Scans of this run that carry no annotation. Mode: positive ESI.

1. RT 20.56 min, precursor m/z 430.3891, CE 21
Product m/z | 60.0808 | 64.9775 | 69.1020 | 82.0574 | 94.8768 | 98.9843 | 131.1634 | 158.9640 | 247.0035 | 340.1396 | 360.0281 | 430.3879
Abund | 25 | 7 | 7 | 7 | 6 | 11 | 6 | 100 | 7 | 8 | 7 | 12

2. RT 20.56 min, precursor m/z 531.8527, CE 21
Product m/z | 72.0606 | 79.8969 | 97.0679 | 142.1226 | 236.1356 | 269.2586 | 303.8299 | 334.6677
Abund | 31 | 31 | 36 | 100 | 32 | 32 | 30 | 36

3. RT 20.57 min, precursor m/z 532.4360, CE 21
Product m/z | 84.9300 | 142.1228 | 165.8109 | 241.3048 | 251.0198 | 355.8811 | 390.7447 | 419.0082 | 444.9640 | 484.3001 | 492.9209 | 494.5796 | 516.2032
Abund | 20 | 100 | 22 | 21 | 22 | 33 | 21 | 20 | 25 | 24 | 21 | 22 | 25

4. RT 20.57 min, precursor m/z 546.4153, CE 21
Product m/z | 63.9696 | 69.0096 | 92.9318 | 146.8655 | 156.1386 | 203.2205 | 515.2334 | 518.3214
Abund | 30 | 27 | 29 | 30 | 100 | 34 | 33 | 30

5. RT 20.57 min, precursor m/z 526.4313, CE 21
Product m/z | 65.8902 | 104.0706 | 125.9155 | 133.0860 | 160.9066 | 167.8327 | 183.2231 | 209.1175 | 264.1231 | 327.2017 | 364.1730 | 526.4308
Abund | 20 | 20 | 20 | 29 | 17 | 16 | 23 | 32 | 25 | 40 | 18 | 100

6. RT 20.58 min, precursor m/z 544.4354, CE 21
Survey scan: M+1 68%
Product m/z | 88.0290 | 157.9231 | 183.9448 | 200.8989 | 227.0827 | 231.2395 | 247.0244 | 259.9328
Abund | 73 | 77 | 70 | 86 | 100 | 86 | 87 | 75

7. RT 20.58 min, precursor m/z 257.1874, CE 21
Product m/z | 125.1072 | 130.9816 | 146.0552 | 195.0127 | 196.0048 | 197.9240 | 224.9368 | 228.1635 | 257.1875
Abund | 1 | 1 | 1 | 3 | 2 | 1 | 1 | 1 | 100

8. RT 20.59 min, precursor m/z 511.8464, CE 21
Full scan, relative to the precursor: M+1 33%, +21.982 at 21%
Product m/z | 61.0037 | 92.8981 | 120.9822 | 327.2022 | 406.7924 | 488.3129
Abund | 58 | 53 | 45 | 100 | 49 | 42

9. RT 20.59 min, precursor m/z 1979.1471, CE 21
Product m/z | 197.1253 | 437.2677 | 741.5590 | 895.5356 | 1119.0109 | 1395.1034 | 1414.1785 | 1465.2208 | 1970.5193
Abund | 81 | 76 | 93 | 92 | 83 | 93 | 87 | 90 | 100

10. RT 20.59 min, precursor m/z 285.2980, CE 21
Product m/z | 83.9134 | 116.9662 | 159.0131 | 199.1449 | 201.0602 | 241.0916 | 243.1071 | 275.9791 | 285.2981
Abund | 2 | 7 | 13 | 2 | 10 | 5 | 17 | 2 | 100

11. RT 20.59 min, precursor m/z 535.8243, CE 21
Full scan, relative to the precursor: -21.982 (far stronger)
Product m/z | 78.0797 | 131.0128 | 135.8320 | 184.2068 | 184.9449 | 330.8451 | 503.1079 | 535.8232
Abund | 26 | 26 | 31 | 27 | 26 | 100 | 28 | 89

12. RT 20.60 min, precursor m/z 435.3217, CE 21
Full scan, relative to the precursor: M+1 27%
Product m/z | 56.9794 | 76.0779 | 107.9465 | 197.9292 | 206.2466 | 296.2152 | 320.3323 | 435.3242
Abund | 27 | 28 | 31 | 30 | 28 | 33 | 29 | 100

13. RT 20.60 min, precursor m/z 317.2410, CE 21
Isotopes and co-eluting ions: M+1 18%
Product m/z | 51.8907 | 82.0667 | 84.3988 | 91.3401 | 97.5567 | 102.1276 | 104.4352 | 106.4029 | 124.3749 | 189.5785
Abund | 10 | 7 | 8 | 8 | 8 | 100 | 10 | 9 | 8 | 9

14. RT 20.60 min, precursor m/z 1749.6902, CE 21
Product m/z | 272.4596 | 370.2518 | 458.5404 | 497.4767 | 554.4756 | 1055.0939 | 1617.1937
Abund | 82 | 82 | 79 | 77 | 75 | 100 | 83

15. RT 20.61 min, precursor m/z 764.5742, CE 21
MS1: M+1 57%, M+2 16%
Product m/z | 102.1277 | 764.5739
Abund | 100 | 35

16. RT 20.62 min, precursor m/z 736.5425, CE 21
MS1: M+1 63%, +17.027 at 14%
Product m/z | 86.9666 | 88.1122 | 119.9869 | 155.0524 | 203.0168 | 234.2009 | 298.8144 | 441.2945 | 482.2097 | 509.1927 | 551.3275 | 607.3913 | 663.4532 | 736.5421
Abund | 3 | 4 | 3 | 3 | 3 | 3 | 3 | 3 | 3 | 3 | 8 | 14 | 13 | 100

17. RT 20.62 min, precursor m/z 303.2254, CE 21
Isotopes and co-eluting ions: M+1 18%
Product m/z | 88.1122 | 102.1277 | 246.0434
Abund | 20 | 100 | 8

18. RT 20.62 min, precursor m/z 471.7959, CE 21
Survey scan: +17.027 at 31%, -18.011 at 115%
Product m/z | 92.9333 | 102.1276 | 126.9969 | 154.9367 | 225.0911 | 233.8432 | 363.8995 | 413.5067
Abund | 50 | 100 | 52 | 47 | 56 | 55 | 60 | 55

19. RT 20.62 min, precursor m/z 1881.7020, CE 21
Product m/z | 155.5090 | 181.0220 | 198.3339 | 233.0940 | 259.8564 | 357.1424 | 411.6397 | 529.1768 | 889.5769 | 1176.5815 | 1253.8341 | 1426.0582 | 1767.6456 | 1772.6450
Abund | 68 | 61 | 59 | 73 | 76 | 63 | 66 | 76 | 71 | 76 | 89 | 88 | 100 | 92

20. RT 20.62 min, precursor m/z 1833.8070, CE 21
Product m/z | 261.4215 | 337.4663 | 468.8607 | 1080.6378 | 1741.9154 | 1811.5408
Abund | 86 | 88 | 89 | 98 | 89 | 100

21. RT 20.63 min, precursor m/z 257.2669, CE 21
Product m/z | 92.0231 | 167.2024 | 195.0126 | 196.0054 | 215.0762 | 257.2669
Abund | 1 | 1 | 3 | 2 | 1 | 100

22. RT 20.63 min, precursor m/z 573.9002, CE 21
Product m/z | 189.8029 | 306.3685 | 422.3640 | 470.2281
Abund | 78 | 100 | 79 | 85

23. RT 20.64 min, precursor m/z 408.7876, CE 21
Product m/z | 197.1672 | 318.7918 | 336.8028 | 408.7872
Abund | 14 | 100 | 22 | 74

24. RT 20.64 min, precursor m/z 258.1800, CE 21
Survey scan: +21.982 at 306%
Product m/z | 105.0069 | 121.8529 | 125.0878 | 133.9356 | 196.0055 | 198.1309 | 258.1787
Abund | 3 | 3 | 4 | 4 | 9 | 3 | 100

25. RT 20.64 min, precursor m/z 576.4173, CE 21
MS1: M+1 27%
Product m/z | 87.0072 | 88.1120 | 102.1279 | 576.4171
Abund | 12 | 100 | 53 | 39

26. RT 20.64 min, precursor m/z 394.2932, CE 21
Product m/z | 71.0855 | 128.0321 | 150.0264 | 179.1229 | 183.0208 | 191.1267 | 209.1175 | 209.9901 | 289.2314
Abund | 61 | 43 | 99 | 41 | 37 | 34 | 100 | 40 | 37

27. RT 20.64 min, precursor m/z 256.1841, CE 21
Product m/z | 125.1073 | 194.0093 | 256.1840
Abund | 1 | 4 | 100

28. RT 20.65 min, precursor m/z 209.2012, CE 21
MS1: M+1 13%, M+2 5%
Product m/z | 149.0232 | 167.0338 | 209.2010
Abund | 4 | 1 | 100

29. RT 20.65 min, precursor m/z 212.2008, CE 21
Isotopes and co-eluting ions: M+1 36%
Product m/z | 70.0651 | 72.0807 | 86.0964 | 100.1117 | 112.1120 | 140.1434 | 152.1433 | 154.1593 | 170.1537 | 203.1700 | 212.2008
Abund | 4 | 2 | 3 | 2 | 4 | 4 | 10 | 1 | 2 | 1 | 100

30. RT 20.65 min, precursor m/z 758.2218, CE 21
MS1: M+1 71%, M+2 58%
Product m/z | 91.1198 | 91.9045 | 149.0448 | 221.0845 | 225.0437 | 239.0954 | 259.0066 | 281.0514 | 299.0618 | 341.0189 | 344.9761 | 355.0700 | 359.0294 | 415.0359 | 429.0891 | 503.1072 | 573.3529 | 758.2214
Abund | 4 | 3 | 8 | 6 | 5 | 4 | 3 | 19 | 29 | 9 | 5 | 13 | 14 | 12 | 11 | 13 | 4 | 100

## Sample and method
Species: Homo sapiens; human cytomegalovirus
Acquired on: Thermo Orbitrap Exploris 240
Preparation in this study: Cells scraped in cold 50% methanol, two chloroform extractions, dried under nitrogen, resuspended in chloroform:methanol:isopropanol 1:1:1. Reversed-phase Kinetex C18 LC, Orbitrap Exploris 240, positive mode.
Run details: material: cultured primary fibroblast cells; method: positive mode, reversed phase C18; strain: primary human foreskin fibroblasts (HFF); treatment: HCMV infection with vehicle (water); time: 72 hours post infection
Data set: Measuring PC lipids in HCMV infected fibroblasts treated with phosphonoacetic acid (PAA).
